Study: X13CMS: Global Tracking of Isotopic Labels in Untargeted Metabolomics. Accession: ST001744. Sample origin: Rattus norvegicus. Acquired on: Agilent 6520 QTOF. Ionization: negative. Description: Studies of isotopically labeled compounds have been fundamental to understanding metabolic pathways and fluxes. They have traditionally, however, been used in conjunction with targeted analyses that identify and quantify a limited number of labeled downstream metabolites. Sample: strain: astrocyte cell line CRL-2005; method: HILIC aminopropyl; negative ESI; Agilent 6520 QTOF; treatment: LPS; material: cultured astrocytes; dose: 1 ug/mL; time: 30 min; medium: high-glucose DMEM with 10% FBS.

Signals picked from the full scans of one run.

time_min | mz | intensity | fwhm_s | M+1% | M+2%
1.31 | 426.282 | 1.6e4 | 8 | 27 | -
1.45 | 738.295 | 6.0e4 | 7 | 33 | 6
1.48 | 697.286 | 2.3e6 | 6 | 40 | 9
1.48 | 695.305 | 3.6e5 | 6 | 38 | -
1.48 | 731.272 | 1.2e5 | 7 | 42 | 14
1.48 | 447.130 | 4.8e4 | 8 | 22 | -
1.48 | 681.289 | 3.6e4 | 7 | 51 | 13
1.48 | 653.295 | 1.6e4 | 8 | 41 | 36
1.50 | 698.402 | 3.7e5 | 6 | 38 | 9
1.50 | 714.405 | 3.1e5 | 7 | 47 | 13
1.50 | 734.386 | 6.2e4 | 7 | 46 | 43
1.50 | 761.408 | 4.0e4 | 7 | - | -
1.50 | 760.416 | 2.7e4 | 7 | - | -
1.51 | 730.400 | 3.3e5 | 7 | 48 | 14
1.51 | 746.396 | 2.6e5 | 7 | 46 | 14
1.51 | 758.430 | 7.9e4 | 7 | 54 | -
1.51 | 524.272 | 7.0e4 | 8 | 34 | 8
1.51 | 790.421 | 6.1e4 | 7 | 49 | 26
1.51 | 750.382 | 5.1e4 | 8 | 46 | 44
1.51 | 774.425 | 5.0e4 | 6 | 51 | -
1.51 | 744.407 | 4.2e4 | 7 | 58 | -
1.51 | 777.401 | 3.2e4 | 8 | - | -
1.51 | 778.393 | 3.0e4 | 8 | 44 | 22
1.51 | 712.391 | 2.9e4 | 7 | 48 | -
1.51 | 728.387 | 2.8e4 | 8 | 52 | -
1.51 | 793.398 | 2.7e4 | 7 | - | -
1.51 | 776.408 | 2.2e4 | 7 | - | -
1.51 | 809.391 | 1.8e4 | 6 | 60 | -
1.53 | 540.266 | 1.3e5 | 8 | 33 | 9
1.53 | 762.394 | 5.7e4 | 7 | 44 | 20
1.53 | 766.376 | 4.2e4 | 6 | 47 | 44
1.53 | 782.372 | 3.0e4 | 6 | 50 | 47
1.53 | 794.391 | 2.0e4 | 7 | 39 | -
1.53 | 806.416 | 1.7e4 | 7 | 50 | 35
1.53 | 556.261 | 1.6e4 | 8 | - | -
1.54 | 157.122 | 1.0e5 | 7 | 10 | -
1.54 | 993.589 | 1.0e5 | 8 | 62 | 22
1.54 | 242.174 | 7.2e4 | 7 | 16 | -
1.54 | 336.324 | 6.6e4 | 7 | 25 | -
1.54 | 384.308 | 1.6e4 | 8 | - | -
1.56 | 355.225 | 3.3e4 | 5 | 24 | -
1.57 | 311.292 | 1.8e4 | 9 | - | -
1.59 | 283.262 | 5.4e6 | 8 | 20 | 3
1.59 | 417.319 | 2.3e6 | 8 | 27 | 5
1.59 | 715.602 | 6.7e5 | 6 | 46 | 12
1.59 | 343.168 | 5.7e5 | 6 | 25 | -
1.59 | 205.158 | 5.2e5 | 6 | 14 | 2
1.59 | 403.302 | 2.5e5 | 8 | 28 | 6
1.59 | 329.044 | 1.1e5 | 6 | 19 | 10
1.59 | 613.534 | 3.2e4 | 8 | 44 | -
1.59 | 701.470 | 2.6e4 | 5 | 54 | -
1.59 | 350.302 | 2.5e4 | 7 | - | -
1.59 | 389.065 | 2.3e4 | 6 | - | -
1.59 | 377.301 | 2.3e4 | 9 | 28 | -
1.59 | 641.564 | 2.0e4 | 7 | 47 | -
1.61 | 393.274 | 1.8e5 | 8 | 23 | 34
1.61 | 219.173 | 3.8e4 | 7 | - | -
1.61 | 671.136 | 2.7e4 | 6 | 31 | -
1.61 | 329.149 | 2.0e4 | 7 | - | -
1.61 | 45.995 | 1.8e4 | 10 | - | -
1.62 | 339.230 | 3.8e5 | 6 | 24 | 3
1.62 | 687.571 | 2.4e5 | 6 | 45 | 11
1.62 | 281.246 | 8.3e4 | 7 | 21 | -
1.62 | 44.999 | 8.0e4 | 13 | - | -
1.62 | 415.302 | 3.4e4 | 7 | 32 | -
1.62 | 269.245 | 2.7e4 | 7 | - | -
1.62 | 392.183 | 2.1e4 | 6 | - | -
1.62 | 261.132 | 1.7e4 | 6 | - | -
1.62 | 437.292 | 1.6e4 | 6 | - | -
1.64 | 255.231 | 2.0e6 | 8 | 18 | 2
1.64 | 389.288 | 9.1e5 | 7 | 23 | 5
1.64 | 59.015 | 7.8e5 | 19 | 2 | -
1.64 | 375.272 | 8.0e4 | 7 | 27 | -
1.64 | 371.277 | 7.3e4 | 5 | 24 | -
1.64 | 659.540 | 5.9e4 | 6 | 42 | -
1.64 | 359.163 | 5.1e4 | 7 | 29 | -
1.64 | 352.318 | 5.1e4 | 5 | 27 | -
1.64 | 253.215 | 4.1e4 | 6 | - | -
1.64 | 365.243 | 3.0e4 | 7 | - | -
1.64 | 368.313 | 2.4e4 | 12 | - | -
1.64 | 692.313 | 2.1e4 | 7 | 49 | -
1.64 | 507.152 | 1.7e4 | 5 | - | -
1.64 | 387.272 | 1.6e4 | 4 | - | -
1.64 | 177.126 | 1.6e4 | 5 | - | -
1.65 | 197.096 | 1.2e5 | 6 | 15 | -
1.65 | 401.322 | 9.6e4 | 6 | 25 | -
1.65 | 247.042 | 6.8e4 | 5 | 18 | 10
1.65 | 297.241 | 6.8e4 | 6 | - | -
1.65 | 227.199 | 3.0e4 | 7 | - | -
1.67 | 743.467 | 1.4e5 | 7 | 50 | 15
1.67 | 61.989 | 5.1e4 | 16 | - | -
1.67 | 461.338 | 2.6e4 | 4 | - | -
1.69 | 827.394 | 1.5e6 | 5 | 57 | 18
1.69 | 413.194 | 1.0e6 | 8 | 27 | 5
1.69 | 771.498 | 3.4e5 | 8 | 48 | 14
1.69 | 1049.485 | 2.1e5 | 8 | 64 | 22
1.69 | 373.291 | 7.8e4 | 6 | 23 | -
1.69 | 149.093 | 6.1e4 | 4 | - | -
1.69 | 431.323 | 5.7e4 | 4 | 27 | -
1.69 | 133.065 | 5.2e4 | 7 | 12 | -
1.69 | 299.256 | 4.0e4 | 5 | 25 | -
1.69 | 91.037 | 1.8e4 | 8 | - | -
1.69 | 127.039 | 1.7e4 | 7 | - | -
1.69 | 370.327 | 1.7e4 | 6 | - | -
1.70 | 279.122 | 1.1e6 | 6 | 17 | 3
1.70 | 473.213 | 7.9e5 | 7 | 28 | 7
1.70 | 145.049 | 2.3e5 | 6 | 7 | -
1.70 | 115.039 | 7.8e4 | 6 | 6 | 24
1.70 | 85.029 | 7.6e4 | 6 | 5 | -
1.70 | 459.198 | 6.7e4 | 7 | 32 | -
1.70 | 219.100 | 5.4e4 | 6 | - | -
1.70 | 433.313 | 4.4e4 | 6 | - | -
1.70 | 60.994 | 4.0e4 | 8 | - | -
1.70 | 449.170 | 3.9e4 | 7 | 31 | 38
1.70 | 457.183 | 3.7e4 | 6 | 34 | -
1.70 | 288.065 | 3.7e4 | 6 | - | -
1.70 | 97.029 | 3.6e4 | 6 | - | -
1.72 | 162.055 | 8.3e4 | 6 | - | -
1.72 | 799.368 | 4.0e4 | 4 | 49 | 19
1.72 | 843.388 | 2.9e4 | 6 | 56 | 21
1.72 | 237.091 | 2.3e4 | 6 | 19 | -
1.72 | 265.108 | 2.2e4 | 4 | - | -
1.72 | 128.071 | 2.1e4 | 6 | - | -
1.73 | 385.175 | 3.5e5 | 5 | 21 | 4
1.73 | 445.194 | 1.2e5 | 6 | 24 | -
1.73 | 355.165 | 9.1e4 | 5 | 21 | -
1.73 | 421.154 | 2.7e4 | 6 | - | -
1.73 | 389.013 | 1.5e4 | 6 | - | -
1.75 | 429.188 | 2.6e5 | 7 | 27 | 10
1.75 | 149.060 | 1.5e5 | 8 | 10 | 2
1.75 | 289.099 | 1.0e5 | 5 | 19 | 9
1.75 | 489.208 | 4.2e4 | 8 | 30 | -
1.78 | 233.044 | 3.7e5 | 5 | - | -
1.78 | 173.023 | 3.2e5 | 5 | 9 | -
1.78 | 219.029 | 2.8e4 | 5 | - | -
1.78 | 135.045 | 2.3e4 | 7 | - | -
1.78 | 165.041 | 2.3e4 | 5 | - | -
1.78 | 153.018 | 1.9e4 | 5 | - | -
1.79 | 227.107 | 3.7e4 | 4 | - | -
1.79 | 145.122 | 2.9e4 | 5 | - | -
1.79 | 142.032 | 2.0e4 | 5 | - | -
1.81 | 868.564 | 2.8e4 | 5 | 51 | -
1.81 | 870.577 | 2.0e4 | 5 | 49 | -
1.81 | 866.554 | 1.9e4 | 5 | 54 | -
1.82 | 844.571 | 2.4e4 | 6 | 46 | -
1.82 | 842.552 | 2.0e4 | 6 | 50 | -
1.84 | 146.024 | 4.7e5 | 5 | 9 | -
1.84 | 251.127 | 7.5e4 | 5 | 16 | -
1.84 | 214.179 | 4.6e4 | 5 | - | -
1.84 | 846.577 | 4.0e4 | 7 | 51 | 18
1.84 | 209.118 | 2.5e4 | 5 | - | -
1.86 | 818.550 | 6.2e4 | 7 | 51 | -
1.86 | 820.560 | 4.2e4 | 6 | 51 | 14
1.86 | 288.065 | 1.9e4 | 7 | - | -
1.87 | 144.044 | 2.9e4 | 4 | - | -
1.89 | 792.531 | 8.7e4 | 5 | 46 | 17
1.89 | 790.528 | 3.5e4 | 6 | - | -
1.89 | 191.127 | 2.0e4 | 5 | - | -
1.90 | 178.086 | 1.5e5 | 3 | - | -
1.90 | 417.153 | 4.8e4 | 4 | - | -
1.90 | 73.030 | 1.6e4 | 57 | - | -
1.90 | 232.117 | 1.6e4 | 3 | - | -
1.92 | 584.350 | 3.1e5 | 5 | 29 | 6
1.92 | 312.288 | 6.0e4 | 6 | - | -
1.92 | 628.322 | 5.1e4 | 5 | 38 | -
1.92 | 606.334 | 4.8e4 | 5 | 29 | 22
1.92 | 630.335 | 4.6e4 | 5 | 33 | -
1.92 | 764.516 | 3.3e4 | 6 | 49 | -
1.92 | 748.518 | 3.2e4 | 5 | 55 | -
1.92 | 298.272 | 3.0e4 | 6 | - | -
1.92 | 746.500 | 2.8e4 | 5 | 50 | -
1.92 | 149.000 | 2.7e4 | 4 | - | -
1.92 | 766.526 | 2.7e4 | 6 | - | -
1.92 | 167.061 | 2.5e4 | 7 | - | -
1.92 | 233.152 | 2.4e4 | 3 | - | -
1.92 | 341.279 | 2.4e4 | 5 | - | -
1.92 | 602.332 | 2.2e4 | 5 | 36 | -
1.92 | 754.291 | 2.2e4 | 4 | 30 | -
1.92 | 761.536 | 2.1e4 | 3 | - | -
1.92 | 540.320 | 1.9e4 | 6 | - | -
1.92 | 437.263 | 1.9e4 | 6 | 27 | -
1.92 | 632.347 | 1.7e4 | 4 | 43 | -
1.92 | 226.177 | 1.7e4 | 5 | - | -
1.92 | 75.045 | 1.6e4 | 7 | - | -
1.92 | 774.529 | 1.6e4 | 5 | 50 | -
1.92 | 251.000 | 1.5e4 | 4 | - | -
1.94 | 556.320 | 5.6e5 | 5 | 28 | 7
1.94 | 582.339 | 3.3e5 | 5 | 30 | -
1.94 | 297.132 | 2.3e5 | 7 | 16 | -
1.94 | 604.321 | 1.2e5 | 5 | 32 | -
1.94 | 580.335 | 7.7e4 | 5 | 33 | -
1.94 | 409.233 | 3.6e4 | 8 | 23 | -
1.94 | 534.301 | 3.3e4 | 5 | 29 | -
1.94 | 435.248 | 2.7e4 | 5 | 28 | -
1.94 | 568.340 | 2.4e4 | 5 | 35 | 102
1.94 | 542.319 | 2.4e4 | 5 | 32 | 15
1.94 | 357.152 | 2.4e4 | 6 | - | -
1.94 | 484.299 | 2.0e4 | 5 | 31 | -
1.94 | 1015.661 | 2.0e4 | 4 | 59 | -
1.94 | 722.503 | 1.9e4 | 5 | 52 | 26
1.94 | 1017.675 | 1.8e4 | 4 | 55 | -
1.94 | 742.529 | 1.7e4 | 7 | - | -
1.95 | 590.308 | 2.4e4 | 8 | 33 | 18
1.95 | 451.324 | 2.1e4 | 18 | 30 | -
1.97 | 552.272 | 5.9e4 | 6 | - | -
1.98 | 528.273 | 9.6e4 | 7 | 30 | 23
1.98 | 506.286 | 5.3e4 | 8 | 27 | -
2.01 | 225.159 | 2.2e4 | 16 | - | -
2.01 | 285.097 | 1.5e4 | 18 | - | -
2.03 | 165.054 | 2.3e4 | 8 | 14 | -
2.09 | 480.301 | 3.1e4 | 10 | 29 | 7
2.12 | 388.152 | 2.1e5 | 15 | 26 | 5
2.12 | 526.287 | 2.9e4 | 13 | - | -
2.12 | 451.148 | 1.6e4 | 18 | 29 | -
2.14 | 172.956 | 7.4e4 | 39 | - | -
2.15 | 862.437 | 2.8e4 | 12 | 67 | 23
2.17 | 473.276 | 1.0e5 | 21 | 32 | -
2.17 | 524.273 | 3.1e4 | 15 | 33 | -
2.19 | 151.039 | 2.0e4 | 10 | 11 | -
2.22 | 478.288 | 4.8e4 | 18 | 29 | -
2.23 | 121.040 | 4.3e5 | 17 | 7 | -
2.23 | 41.999 | 2.5e4 | 19 | - | -
2.26 | 133.085 | 1.9e4 | 22 | - | -
2.26 | 335.222 | 1.7e4 | 26 | 21 | -
2.28 | 500.273 | 4.0e4 | 23 | 31 | -
2.31 | 395.247 | 1.9e4 | 27 | - | -
2.36 | 452.275 | 1.5e4 | 23 | - | -
2.40 | 351.217 | 2.7e4 | 30 | 26 | -
2.44 | 568.350 | 1.7e4 | 8 | 35 | -
2.45 | 566.340 | 1.7e4 | 9 | 32 | -
2.47 | 421.222 | 4.4e4 | 21 | 24 | 10
2.47 | 321.207 | 3.5e4 | 21 | 20 | -
2.47 | 433.137 | 3.1e4 | 10 | 29 | 8
2.47 | 540.320 | 2.9e4 | 5 | 33 | -
2.47 | 554.319 | 2.7e4 | 8 | - | -
2.48 | 134.046 | 4.4e4 | 19 | - | -
2.48 | 381.229 | 3.9e4 | 17 | 21 | 10
2.48 | 425.253 | 2.2e4 | 23 | 26 | -
2.50 | 337.202 | 5.4e4 | 13 | - | -
2.50 | 462.959 | 2.0e4 | 13 | 11 | -
2.53 | 307.192 | 7.9e4 | 12 | 18 | -
2.54 | 125.034 | 3.9e4 | 17 | 7 | -
2.54 | 367.216 | 2.2e4 | 15 | 25 | 12
2.56 | 140.985 | 3.6e4 | 16 | 6 | 5
2.56 | 241.080 | 2.0e4 | 22 | 15 | -
2.58 | 44.999 | 1.9e5 | 22 | - | -
2.58 | 403.302 | 9.7e4 | 28 | 26 | 5
2.58 | 271.083 | 2.8e4 | 23 | 17 | -
2.58 | 375.271 | 2.6e4 | 29 | 24 | -
2.58 | 540.300 | 2.4e4 | 4 | - | -
2.58 | 323.187 | 2.2e4 | 17 | 18 | -
2.58 | 257.068 | 2.1e4 | 16 | - | -
2.58 | 459.199 | 1.7e4 | 22 | 33 | -
2.58 | 342.085 | 1.6e4 | 14 | - | -
2.62 | 293.176 | 1.9e5 | 20 | 16 | 6
2.67 | 165.076 | 2.7e4 | 23 | 11 | -
2.69 | 397.222 | 2.5e4 | 26 | - | -
2.69 | 554.337 | 2.3e4 | 46 | - | -
2.70 | 155.000 | 9.3e4 | 154 | 8 | 6
2.72 | 285.098 | 2.2e4 | 234 | - | -
2.76 | 353.200 | 4.8e4 | 27 | 21 | -
2.81 | 309.171 | 6.5e4 | 23 | 17 | -
2.86 | 279.160 | 4.1e4 | 21 | 17 | -
2.87 | 339.196 | 3.1e5 | 27 | 21 | 7
2.92 | 417.317 | 1.9e5 | 22 | 24 | 5
2.92 | 389.286 | 5.4e4 | 22 | 24 | 5
2.92 | 473.216 | 4.3e4 | 23 | 29 | -
3.04 | 265.145 | 4.1e5 | 17 | 13 | 6
3.04 | 141.015 | 1.9e4 | 239 | - | -
3.08 | 227.081 | 2.3e4 | 38 | - | -
3.09 | 59.014 | 8.7e5 | 226 | 2 | -
3.09 | 111.019 | 1.4e5 | 20 | - | -
3.11 | 325.181 | 6.2e5 | 23 | 20 | 6
3.26 | 167.064 | 2.5e4 | 52 | - | -
3.34 | 311.166 | 5.7e5 | 23 | 19 | 6
3.40 | 151.059 | 5.8e4 | 34 | - | -
3.40 | 91.040 | 3.0e4 | 33 | - | -
3.51 | 90.010 | 2.6e4 | 11 | - | -
3.51 | 213.069 | 2.5e4 | 44 | - | -
3.51 | 245.077 | 1.7e4 | 42 | - | -
3.58 | 112.051 | 3.6e5 | 39 | 6 | -
3.58 | 297.150 | 1.9e5 | 22 | 18 | 7
3.67 | 149.046 | 2.0e4 | 50 | - | -
3.98 | 309.276 | 1.8e4 | 34 | - | -
4.12 | 259.110 | 4.3e4 | 48 | - | -
4.14 | 199.090 | 2.2e4 | 48 | - | -
4.14 | 307.260 | 1.7e4 | 34 | - | -
4.14 | 201.024 | 1.7e4 | 10 | - | -
4.14 | 253.090 | 1.7e4 | 49 | 17 | -
4.16 | 327.229 | 3.7e4 | 32 | - | -
4.19 | 111.019 | 5.2e4 | 37 | - | -
4.23 | 281.105 | 2.4e4 | 198 | - | -
4.26 | 229.051 | 3.1e4 | 17 | 12 | 15
4.26 | 329.246 | 1.7e4 | 36 | 28 | -
4.30 | 243.060 | 4.3e4 | 35 | - | -
4.30 | 567.529 | 3.0e4 | 25 | 43 | -
4.30 | 263.094 | 1.9e4 | 129 | - | -
4.33 | 283.262 | 2.7e6 | 36 | 20 | 2
4.33 | 379.248 | 4.5e4 | 37 | 26 | -
4.33 | 406.321 | 1.7e4 | 28 | 19 | -
4.33 | 182.073 | 1.6e4 | 45 | - | -
4.34 | 165.075 | 6.1e4 | 50 | - | -
4.37 | 181.070 | 2.3e5 | 45 | - | -
4.37 | 405.317 | 6.7e4 | 27 | - | -
4.37 | 305.245 | 2.1e4 | 38 | 26 | -
4.39 | 121.049 | 2.0e5 | 45 | 5 | -
4.51 | 303.230 | 4.9e4 | 33 | 23 | -
4.53 | 187.005 | 2.0e5 | 16 | 8 | 6
4.58 | 281.246 | 5.5e5 | 33 | 19 | -
4.62 | 93.009 | 2.9e4 | 15 | 7 | -
4.69 | 269.245 | 8.2e4 | 34 | 19 | -
4.78 | 172.989 | 5.6e4 | 16 | 9 | -
4.80 | 279.230 | 1.3e5 | 35 | 21 | -
4.83 | 267.230 | 6.0e4 | 33 | 20 | -
4.86 | 377.284 | 2.4e4 | 26 | 24 | -
4.94 | 351.217 | 7.8e4 | 30 | 23 | -
4.94 | 539.498 | 2.1e4 | 39 | 38 | -
4.97 | 511.467 | 9.3e4 | 22 | 36 | 8
4.98 | 255.231 | 5.3e6 | 33 | 19 | 2
5.00 | 241.071 | 3.1e4 | 17 | - | -
5.03 | 407.296 | 2.1e4 | 26 | - | -
5.06 | 188.985 | 4.3e4 | 14 | - | -
5.14 | 253.215 | 3.2e5 | 31 | 17 | -
5.19 | 353.045 | 1.1e5 | 38 | 21 | 8
5.20 | 435.292 | 2.3e5 | 43 | 25 | 5
5.25 | 433.276 | 3.0e4 | 24 | 27 | -
5.26 | 480.262 | 1.8e4 | 29 | - | -
5.33 | 463.322 | 9.1e4 | 39 | 27 | 7
5.36 | 241.215 | 1.2e5 | 33 | 17 | -
5.38 | 477.302 | 3.4e4 | 38 | - | -
5.39 | 297.240 | 3.3e4 | 43 | 23 | -
5.39 | 461.306 | 2.2e4 | 44 | 31 | -
5.44 | 153.015 | 2.6e4 | 83 | - | -
5.48 | 277.016 | 4.6e4 | 19 | 16 | 8
5.51 | 217.029 | 2.7e4 | 70 | - | -
5.55 | 215.031 | 7.8e4 | 74 | - | -
5.55 | 239.199 | 2.4e4 | 35 | 19 | -
5.62 | 211.079 | 2.2e4 | 69 | - | -
5.64 | 151.059 | 1.1e5 | 71 | - | -
5.73 | 227.199 | 2.3e5 | 32 | 15 | 2
5.73 | 482.170 | 4.3e4 | 29 | 32 | -
5.75 | 407.265 | 1.9e4 | 29 | 26 | -
5.81 | 172.989 | 1.6e4 | 15 | - | -
5.84 | 57.976 | 2.6e4 | 16 | - | -
5.88 | 627.190 | 3.8e4 | 37 | 32 | -
5.89 | 447.130 | 4.4e4 | 46 | - | -
5.91 | 220.080 | 2.5e4 | 82 | - | -
5.92 | 225.183 | 2.1e4 | 36 | 20 | -
5.92 | 381.099 | 1.8e4 | 69 | - | -
5.95 | 131.034 | 7.6e4 | 74 | 8 | -
5.98 | 359.116 | 1.6e5 | 65 | - | -
5.98 | 61.989 | 6.9e4 | 75 | - | -
5.98 | 400.142 | 1.6e4 | 64 | - | -
6.00 | 162.047 | 2.2e4 | 73 | - | -
6.02 | 179.054 | 2.6e6 | 74 | 7 | -
6.02 | 101.024 | 1.1e5 | 84 | - | -
6.02 | 242.052 | 5.8e4 | 69 | 12 | -
6.03 | 89.024 | 1.0e6 | 73 | - | -
6.03 | 71.014 | 1.9e5 | 73 | - | -
6.03 | 113.023 | 1.7e5 | 73 | - | -
6.03 | 143.033 | 1.4e5 | 73 | 8 | -
6.03 | 360.120 | 2.2e4 | 65 | - | -
6.05 | 161.044 | 3.1e5 | 73 | - | -
6.05 | 87.009 | 2.7e4 | 75 | - | -
6.09 | 107.034 | 3.7e4 | 74 | - | -
6.11 | 119.034 | 1.8e5 | 228 | - | -
6.16 | 213.183 | 3.6e4 | 31 | 17 | -
6.17 | 449.162 | 1.8e4 | 20 | 24 | -
6.24 | 479.313 | 4.9e4 | 43 | - | -
6.25 | 361.130 | 3.2e4 | 28 | 16 | -
6.30 | 269.212 | 1.9e4 | 34 | - | -
6.36 | 306.966 | 1.9e4 | 9 | - | -
6.38 | 126.904 | 9.7e4 | 10 | - | -
6.38 | 299.199 | 3.3e4 | 22 | - | -
6.41 | 181.070 | 9.1e5 | 54 | 7 | -
6.42 | 263.020 | 1.8e4 | 8 | - | -
6.44 | 82.954 | 1.1e5 | 10 | - | -
6.44 | 84.951 | 3.9e4 | 10 | - | -
6.47 | 241.088 | 2.6e4 | 69 | - | -
6.50 | 300.258 | 2.3e4 | 37 | - | -
6.52 | 481.324 | 1.9e4 | 29 | - | -
6.55 | 299.255 | 1.2e5 | 38 | - | -
6.56 | 199.168 | 5.8e4 | 25 | 14 | -
6.59 | 168.065 | 5.1e5 | 24 | 10 | 1
6.61 | 150.054 | 2.7e4 | 26 | - | -
6.64 | 367.149 | 3.9e4 | 114 | - | -
6.66 | 485.337 | 9.2e4 | 30 | 21 | -
6.66 | 354.146 | 4.0e4 | 24 | 14 | -
6.66 | 543.227 | 1.7e4 | 30 | 28 | -
6.67 | 209.065 | 2.4e4 | 74 | - | -
6.70 | 221.051 | 2.9e4 | 54 | - | -
6.77 | 441.311 | 3.3e4 | 62 | 21 | -
6.80 | 454.138 | 1.8e4 | 38 | - | -
6.83 | 41.999 | 4.6e4 | 36 | - | -
6.84 | 315.078 | 2.8e4 | 30 | - | -
6.89 | 110.975 | 4.9e5 | 11 | 2 | 5
6.89 | 517.084 | 2.1e4 | 36 | - | -
6.89 | 79.957 | 1.9e4 | 11 | - | -
6.91 | 297.057 | 3.1e4 | 11 | - | -
6.92 | 97.004 | 2.7e4 | 36 | - | -
